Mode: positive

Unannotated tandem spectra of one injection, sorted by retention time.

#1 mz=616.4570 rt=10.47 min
dominant [over 70%]: [616.449]
major [30 to 70%]: [208.969, 268.926, 289.947, 331.953, 413.973, 477.993, 540.011, 613.167, 614.100]

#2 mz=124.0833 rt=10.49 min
dominant [over 70%]: [124.087]
trace [up to 10%]: [83.062, 98.054]

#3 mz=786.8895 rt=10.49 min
dominant [over 70%]: [117.092, 760.180, 783.526]
major [30 to 70%]: [438.281, 709.465, 745.180, 760.512, 783.853, 784.186, 784.571]

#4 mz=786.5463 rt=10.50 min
dominant [over 70%]: [759.853, 760.194, 783.518, 784.545]
major [30 to 70%]: [87.047, 117.091, 175.132, 760.857, 782.532, 784.195]

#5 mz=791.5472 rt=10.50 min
dominant [over 70%]: [788.863, 789.201]
major [30 to 70%]: [789.547]
minor [10 to 30%]: [788.192, 788.538, 789.054, 789.863]
trace [up to 10%]: [744.847, 759.940, 790.035]
